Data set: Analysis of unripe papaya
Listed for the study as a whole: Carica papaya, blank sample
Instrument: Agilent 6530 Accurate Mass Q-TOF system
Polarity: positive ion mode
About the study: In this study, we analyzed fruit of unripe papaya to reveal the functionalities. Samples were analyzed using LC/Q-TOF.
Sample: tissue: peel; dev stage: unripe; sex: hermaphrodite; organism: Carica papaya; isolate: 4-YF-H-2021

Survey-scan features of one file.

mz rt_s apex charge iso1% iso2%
99.926 819 1.3e3 - - -
186.960 820 1.6e3 - - -
142.961 821 1.4e3 - - -
186.958 821 1.2e3 - - -
117.935 824 1.6e3 - - -
99.926 825 1.4e3 - - -
186.959 826 1.4e3 - - -
142.961 827 1.4e3 - - -
200.000 827 1.3e3 - - -
133.067 828 1.2e3 - - -
694.141 829 1.3e3 - - -
117.935 831 1.4e3 - - -
186.958 831 1.3e3 - - -
130.966 832 2.0e3 - - -
172.973 833 1.2e3 - - -
199.998 834 1.3e3 - - -
158.000 835 2.4e3 - - -
122.053 836 2.5e3 - - -
343.222 836 1.5e3 - - -
112.957 837 1.3e3 - - -
199.997 838 1.4e3 - - -
139.968 838 1.2e3 - - -
99.926 839 1.5e3 - - -
191.953 839 1.2e3 - - -
121.138 840 1.5e3 - - -
186.963 840 1.6e3 - - -
113.963 842 2.1e3 - - -
131.930 842 1.3e3 - - -
186.956 842 1.3e3 - - -
124.962 845 1.2e3 - - -
186.959 845 1.4e3 - - -
385.252 846 2.1e3 - - -
112.958 846 1.5e3 - - -
154.967 848 1.2e3 - - -
142.963 849 1.4e3 - - -
186.962 849 1.3e3 - - -
140.953 851 3.0e3 - - -
199.999 852 1.2e3 - - -
186.963 852 1.5e3 - - -
142.961 852 1.4e3 - - -
367.150 853 1.7e3 - - -
176.929 855 1.2e3 - - -
186.958 855 1.3e3 - - -
176.930 858 1.3e3 - - -
175.976 859 2.8e3 - - -
209.138 859 2.1e3 - - -
154.967 860 1.4e3 - - -
959.964 860 1.3e3 - - -
142.961 861 1.1e3 - - -
131.930 861 1.1e3 - - -
114.091 862 2.7e3 - - -
186.963 862 1.3e3 - - -
112.957 862 1.4e3 - - -
130.966 863 1.9e3 - - -
117.935 863 1.5e3 - - -
186.958 864 1.4e3 - - -
77.501 864 1.3e3 - - -
109.945 867 1.2e3 - - -
186.960 868 1.2e3 - - -
580.295 868 2.7e3 - - -
99.924 869 1.3e3 - - -
117.937 870 1.3e3 - - -
186.958 871 1.2e3 - - -
136.063 872 1.6e3 - - -
420.246 872 1.4e3 - - -
142.965 874 1.2e3 - - -
111.984 875 1.4e3 - - -
182.982 875 1.6e3 - - -
332.134 876 2.1e3 - - -
274.200 877 2.2e3 - - -
182.983 878 1.6e3 - - -
59.050 878 1.5e3 - - -
122.054 878 2.6e3 - - -
296.171 879 1.7e3 - - -
147.043 879 1.6e3 - - -
117.091 879 2.1e3 - - -
301.125 881 1.2e3 - - -
142.961 881 1.2e3 - - -
182.979 881 1.6e3 - - -
109.944 881 1.3e3 - - -
135.102 882 1.3e3 - - -
175.976 883 2.6e3 - - -
182.982 883 1.8e3 - - -
189.073 883 1.2e3 - - -
206.098 884 2.1e3 - - -
146.059 884 1.1e3 - - -
87.925 885 1.8e3 - - -
112.957 885 1.4e3 - - -
959.964 885 1.3e3 - - -
420.249 886 3.0e3 - - -
131.930 886 1.2e3 - - -
122.053 886 2.7e3 - - -
135.101 887 1.2e3 - - -
199.999 890 1.2e3 - - -
158.001 893 3.0e3 - - -
109.944 894 1.3e3 - - -
238.180 894 1.8e3 - - -
186.959 895 1.1e3 - - -
182.979 896 1.4e3 - - -
218.102 897 1.8e3 - - -
113.963 897 1.5e3 - - -
121.139 900 1.6e3 - - -
231.170 902 1.2e3 - - -
99.926 903 1.3e3 - - -
550.284 904 2.3e3 - - -
154.967 904 1.3e3 - - -
88.932 905 1.3e3 - - -
186.958 905 1.5e3 - - -
420.251 905 1.5e3 - - -
122.053 906 2.6e3 - - -
580.294 907 1.5e3 - - -
113.963 907 1.6e3 - - -
286.201 908 1.8e3 - - -
182.981 909 1.9e3 - - -
99.925 909 1.3e3 - - -
109.944 909 1.2e3 - - -
131.930 909 1.3e3 - - -
135.101 910 1.9e3 - - -
130.965 910 1.3e3 - - -
142.959 912 1.2e3 - - -
163.038 912 1.2e3 - - -
128.952 912 3.0e3 - - -
186.959 913 1.4e3 - - -
157.965 914 2.0e3 - - -
256.190 914 1.2e3 - - -
70.957 914 1.2e3 - - -
147.043 916 1.6e3 - - -
88.932 918 1.4e3 - - -
182.980 918 1.7e3 - - -
112.957 919 1.2e3 - - -
99.926 920 1.3e3 - - -
172.972 920 1.3e3 - - -
159.967 922 1.2e3 - - -
131.930 922 1.2e3 - - -
158.001 923 2.8e3 - - -
182.979 923 1.5e3 - - -
175.978 924 1.9e3 - - -
134.059 924 1.3e3 - - -
186.958 924 1.2e3 - - -
152.070 925 2.6e3 - - -
422.105 925 3.0e3 - - -
154.967 925 1.2e3 - - -
182.981 926 1.7e3 - - -
172.972 928 1.3e3 - - -
131.930 930 1.5e3 - - -
666.295 931 2.4e3 1 39 -
186.957 936 1.4e3 - - -
694.141 938 1.3e3 - - -
177.056 939 2.1e3 - - -
327.227 939 1.2e3 - - -
112.956 941 1.2e3 - - -
420.257 941 1.2e3 - - -
122.053 942 2.7e3 - - -
109.944 942 1.2e3 - - -
128.952 942 2.3e3 - - -
130.967 942 1.5e3 - - -
186.961 944 1.2e3 - - -
254.175 945 1.6e3 - - -
121.138 946 1.6e3 - - -
112.958 946 1.2e3 - - -
109.945 946 1.2e3 - - -
186.957 947 1.2e3 - - -
175.976 949 2.2e3 - - -
77.502 949 1.2e3 - - -
128.953 951 2.2e3 - - -
694.138 951 1.2e3 - - -
420.255 951 1.2e3 - - -
121.138 952 1.4e3 - - -
520.237 952 2.0e3 - - -
391.157 952 1.4e3 - - -
186.957 952 1.3e3 - - -
113.963 953 1.8e3 - - -
121.140 955 1.4e3 - - -
418.243 956 1.5e3 - - -
130.967 956 1.5e3 - - -
113.963 957 1.7e3 - - -
121.138 957 1.4e3 - - -
272.183 957 1.1e3 - - -
344.133 958 1.8e3 - - -
416.099 958 1.3e3 - - -
109.944 958 1.3e3 - - -
111.984 959 1.4e3 - - -
157.965 962 1.6e3 - - -
186.959 962 1.3e3 - - -
182.980 966 1.5e3 - - -
374.217 967 2.0e3 - - -
694.142 968 1.1e3 - - -
150.044 968 1.1e3 - - -
507.251 970 1.5e3 - - -
186.959 971 1.3e3 - - -
128.953 971 1.9e3 - - -
131.929 971 1.4e3 - - -
87.925 972 1.5e3 - - -
223.153 973 2.8e3 - - -
182.983 973 1.4e3 - - -
122.053 973 2.5e3 - - -
112.957 975 1.2e3 - - -
220.168 975 1.8e3 - - -
182.980 976 1.4e3 - - -
186.956 978 1.2e3 - - -
